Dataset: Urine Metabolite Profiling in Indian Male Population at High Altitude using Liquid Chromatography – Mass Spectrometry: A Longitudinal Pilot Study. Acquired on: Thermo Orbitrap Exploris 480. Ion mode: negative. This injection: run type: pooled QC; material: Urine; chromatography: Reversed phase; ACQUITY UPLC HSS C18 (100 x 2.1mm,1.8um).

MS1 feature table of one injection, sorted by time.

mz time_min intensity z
168.9889 13.23 4.6e6 -
100.9335 13.25 2.0e7 -
134.8944 13.25 1.5e7 -
136.8914 13.25 4.8e6 -
128.0351 13.25 2.4e6 -
144.9232 13.28 4.7e6 -
100.9336 13.31 1.8e7 -
208.0722 13.31 4.8e6 -
195.8103 13.33 6.6e6 -
134.8945 13.35 1.2e7 -
144.9232 13.38 3.9e6 -
195.8103 13.44 4.7e6 -
134.8945 13.48 1.1e7 -
112.9855 13.48 4.3e6 -
128.0351 13.48 2.9e6 -
116.9284 13.48 2.8e6 -
194.0569 13.48 2.7e6 -
144.9232 13.49 4.3e6 -
136.8914 13.49 3.8e6 -
134.8944 13.51 1.2e7 -
166.0617 13.51 2.7e6 -
100.9336 13.53 2.0e7 -
208.0722 13.53 5.3e6 -
355.1572 13.54 2.6e6 -
194.0566 13.54 2.6e6 -
100.9336 13.56 1.9e7 -
115.9206 13.56 9.8e6 -
112.9855 13.56 4.0e6 -
116.9284 13.58 3.4e6 -
128.0351 13.61 2.5e6 -
195.8103 13.62 6.3e6 -
134.8945 13.67 1.0e7 -
134.8944 13.71 1.1e7 -
136.8915 13.71 3.1e6 -
128.0351 13.71 2.5e6 -
195.8103 13.72 6.1e6 -
116.9284 13.72 2.8e6 -
115.9206 13.75 8.9e6 -
166.0617 13.75 2.8e6 -
100.9336 13.80 1.8e7 -
115.9206 13.82 8.9e6 -
195.8103 13.84 6.2e6 -
116.9284 13.87 3.2e6 -
195.8103 13.90 6.1e6 -
136.8914 13.95 3.5e6 -
115.9206 13.98 8.8e6 -
166.0617 14.00 3.0e6 -
194.0566 14.00 3.0e6 -
100.9336 14.02 1.8e7 -
208.0722 14.02 4.9e6 -
144.9232 14.02 4.1e6 -
136.8920 14.03 3.1e6 -
168.9889 14.06 4.2e6 -
112.9855 14.08 1.2e7 -
228.0092 14.08 1.0e7 -
248.9597 14.08 5.2e6 -
316.9470 14.08 3.7e6 -
123.9019 14.08 3.6e6 -
236.0068 14.08 3.1e6 -
384.9341 14.08 2.6e6 -
146.9383 14.10 2.0e7 -
136.8630 14.10 1.6e7 -
180.8992 14.10 9.4e6 -
102.9487 14.10 7.9e6 -
336.8579 14.10 7.4e6 -
338.8580 14.10 7.1e6 -
146.9231 14.10 5.1e6 -
192.9283 14.10 4.6e6 -
231.9310 14.10 4.3e6 -
151.0608 14.10 4.1e6 -
182.8962 14.10 3.8e6 -
102.9335 14.10 3.6e6 -
138.8599 14.10 2.7e6 -
187.9283 14.10 2.7e6 -
143.9386 14.10 2.7e6 -
136.9096 14.11 5.5e6 -
170.8704 14.11 4.8e6 -
126.8808 14.11 4.6e6 -
326.8290 14.11 3.8e6 -
235.9254 14.11 3.5e6 -
172.8674 14.11 2.9e6 -
145.9305 14.11 2.7e6 -
128.8779 14.11 2.5e6 -
164.8356 14.13 1.8e7 -
128.0351 14.13 1.8e7 -
205.8390 14.13 5.9e6 -
134.0609 14.13 5.6e6 -
207.8361 14.13 5.5e6 -
129.0191 14.13 3.5e6 -
125.8730 14.13 3.1e6 -
147.0296 14.13 2.8e6 -
221.8418 14.13 2.8e6 -
161.8494 14.13 2.7e6 -
166.8327 14.13 2.6e6 -
232.0586 14.15 2.0e7 2
379.1209 14.15 1.4e7 1
255.8213 14.15 9.9e6 -
231.0508 14.15 9.8e6 2
257.8184 14.15 9.5e6 -
245.0663 14.15 8.3e6 2
459.0776 14.15 6.4e6 1
225.0591 14.15 5.8e6 2
219.8448 14.15 5.4e6 -
395.1157 14.15 4.9e6 1
158.8463 14.15 4.4e6 -
225.0689 14.15 4.1e6 2
259.8153 14.15 3.2e6 -
239.0746 14.15 2.7e6 2
465.1244 14.15 2.7e6 -
475.0723 14.15 2.6e6 -
449.1296 14.16 5.1e6 1
247.0721 14.16 3.5e6 2
151.0067 14.16 3.2e6 -
226.3896 14.16 2.5e6 -
193.8150 14.23 6.9e6 -
119.0348 14.23 6.9e6 -
199.0970 14.23 4.6e6 -
187.0970 14.24 4.8e6 -
197.0814 14.24 2.9e6 -
126.0307 14.26 7.3e6 -
159.0658 14.26 3.3e6 -
134.0609 14.28 4.7e6 -
201.8014 14.29 1.9e7 1
193.8151 14.29 7.7e6 -
119.0348 14.29 6.6e6 -
112.0515 14.29 5.4e6 -
225.1126 14.31 2.5e6 1
153.8682 14.33 6.7e6 -
216.8532 14.33 6.3e6 -
134.8944 14.33 2.7e6 -
119.9074 14.33 2.6e6 -
171.0658 14.33 2.5e6 -
155.8653 14.34 3.8e6 -
100.9335 14.34 2.5e6 -
187.0971 14.38 8.9e6 -
126.0307 14.38 6.8e6 -
179.0709 14.41 4.3e6 1
128.0351 14.42 1.2e7 -
173.0814 14.42 3.3e6 -
112.0515 14.44 6.4e6 -
199.0970 14.44 4.6e6 1
227.1282 14.46 3.0e6 -
187.0066 14.51 2.7e6 1
159.0658 14.52 3.6e6 -
173.0814 14.52 3.3e6 -
126.0307 14.54 7.2e6 -
127.0147 14.54 2.9e6 -
185.0814 14.54 2.6e6 -
193.8150 14.57 4.5e6 -
134.0609 14.62 4.0e6 -
128.0351 14.63 9.9e6 -
126.0307 14.63 6.8e6 -
119.0348 14.65 6.4e6 -
151.0608 14.67 3.5e6 -
187.0970 14.68 1.0e7 1
126.0307 14.68 6.7e6 -
112.0515 14.70 7.3e6 -
173.0814 14.70 3.5e6 -
159.0658 14.70 3.2e6 1
129.0191 14.72 2.5e6 -
179.0537 14.73 5.2e6 -
185.0814 14.73 2.5e6 -
187.0971 14.78 8.5e6 -
112.0515 14.78 6.7e6 -
179.0539 14.78 5.6e6 -
119.0348 14.78 5.6e6 -
127.0147 14.78 2.7e6 -
134.0609 14.81 3.8e6 -
159.0658 14.81 3.3e6 -
151.0608 14.81 3.0e6 -
162.8386 14.86 8.1e6 -
199.0970 14.86 3.4e6 -
119.0348 14.88 5.6e6 -
151.0608 14.89 3.5e6 -
173.0814 14.89 3.0e6 -
128.0351 14.91 9.0e6 -
134.0609 14.91 3.8e6 -
159.0660 14.94 2.7e6 -
173.0814 14.97 2.9e6 -
187.0971 14.99 6.0e6 -
126.0308 15.04 6.6e6 -
151.0609 15.04 2.9e6 -
127.0147 15.06 2.9e6 -
127.0147 15.15 2.6e6 -
119.0348 15.17 5.6e6 -
199.0970 15.17 2.8e6 -
134.0609 15.19 3.4e6 -
201.8014 15.25 6.3e6 -
193.8152 15.25 2.6e6 -
119.0348 15.30 5.7e6 -
173.0814 15.30 2.7e6 -
128.0351 15.31 8.2e6 -
159.0659 15.31 2.8e6 -
127.0147 15.33 2.9e6 -
187.0974 15.35 3.2e6 -
128.0351 15.40 8.1e6 -
134.0609 15.40 3.1e6 -
119.0348 15.41 5.3e6 -
151.0609 15.41 3.0e6 -
112.0515 15.51 5.1e6 -
127.0147 15.53 3.2e6 -
159.0659 15.56 2.5e6 -
127.0147 15.59 3.0e6 -
112.0515 15.61 5.0e6 -
134.0609 15.62 2.8e6 -
119.0348 15.70 5.2e6 -
112.0515 15.74 5.0e6 -
112.0515 15.82 4.8e6 -
